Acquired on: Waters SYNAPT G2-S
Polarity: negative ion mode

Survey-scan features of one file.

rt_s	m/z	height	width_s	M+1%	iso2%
885	665.574	3.3e2	35	-	-
885	363.209	3.3e2	20	-	-
888	710.574	2.0e3	32	65	-
888	742.595	1.6e3	32	55	-
888	680.568	1.2e3	15	58	-
888	700.549	1.1e3	23	40	-
888	732.567	7.1e2	38	55	-
888	810.575	6.4e2	17	-	-
888	664.574	4.8e2	35	-	-
891	731.467	9.0e3	32	49	13
891	766.561	7.5e2	49	-	-
891	233.156	6.8e2	169	-	-
891	267.142	5.1e2	119	-	-
891	365.223	3.4e2	90	-	-
891	227.167	3.3e2	87	-	-
894	966.577	4.1e2	46	64	-
897	682.582	1.5e3	23	48	-
897	772.596	1.1e3	35	60	-
897	794.592	5.4e2	43	-	-
897	912.523	3.8e2	119	-	-
902	694.582	2.2e3	32	48	-
902	726.602	1.7e3	37	-	-
902	724.588	1.6e3	23	57	-
902	782.623	1.6e3	32	59	-
902	748.579	6.4e2	29	-	-
902	716.568	5.4e2	23	-	-
902	759.555	5.2e2	151	-	-
902	747.569	4.5e2	58	-	-
902	839.415	3.6e2	23	-	-
905	756.609	3.3e3	29	46	-
905	746.581	1.0e3	32	-	-
905	777.539	1.0e3	29	55	-
905	260.035	7.4e2	218	-	-
905	684.560	6.7e2	55	58	-
905	118.935	6.6e2	264	-	-
905	423.308	5.2e2	24	-	-
905	225.152	3.2e2	156	-	-
908	769.613	4.4e2	18	-	-
908	201.999	4.2e2	254	-	-
908	866.521	3.7e2	32	-	-
908	681.477	3.6e2	93	-	-
911	696.596	1.9e3	29	49	-
911	779.574	8.0e2	43	54	-
911	411.367	3.3e2	37	-	-
914	740.616	3.1e3	29	46	-
914	766.629	1.6e3	26	58	-
914	764.516	1.2e3	113	-	-
914	727.606	6.9e2	32	-	-
914	341.186	6.3e2	55	-	-
914	180.996	5.8e2	142	-	-
914	218.986	3.9e2	253	-	-
914	686.567	3.8e2	26	-	-
917	738.602	2.8e3	26	45	-
917	770.622	1.9e3	26	55	16
917	708.596	1.2e3	26	57	-
917	730.585	8.4e2	29	70	-
917	307.151	7.5e2	177	-	-
917	760.596	6.8e2	26	56	-
917	710.605	6.4e2	23	-	-
917	692.604	6.0e2	20	-	-
920	793.588	7.2e2	55	-	-
920	341.196	4.5e2	61	-	-
920	865.518	3.8e2	23	-	-
920	808.595	3.6e2	20	-	-
920	666.010	3.3e2	216	-	-
923	765.516	6.0e2	160	71	-
923	230.988	4.2e2	215	-	-
923	491.330	3.6e2	61	-	-
926	710.610	1.4e3	32	50	-
926	810.648	6.2e2	26	-	-
926	976.765	4.0e2	17	-	-
926	313.165	3.9e2	55	-	-
931	784.636	2.6e3	26	47	18
931	754.628	1.8e3	26	-	-
931	722.609	1.4e3	26	51	-
931	752.615	9.1e2	32	-	-
931	774.611	8.8e2	20	60	68
931	780.643	6.5e2	23	-	-
931	281.172	6.4e2	87	-	-
931	349.194	4.0e2	203	-	-
931	239.062	4.0e2	44	-	-
931	212.914	3.4e2	79	-	-
931	801.626	3.3e2	20	-	-
934	763.514	1.6e3	131	-	-
934	249.150	6.9e2	169	-	-
934	808.556	4.7e2	73	-	-
934	162.028	3.9e2	332	-	-
934	201.998	3.6e2	70	-	-
937	714.592	6.4e2	21	-	-
937	379.144	5.3e2	315	-	-
937	225.016	5.2e2	169	-	-
937	292.943	5.0e2	177	-	-
937	852.617	4.6e2	20	64	-
937	822.647	4.5e2	38	-	-
937	239.130	4.4e2	192	-	-
937	836.659	4.4e2	49	-	-
937	811.651	3.8e2	32	-	-
940	768.645	3.5e3	21	55	20
940	724.624	2.6e3	21	52	-
940	794.657	1.4e3	18	-	-
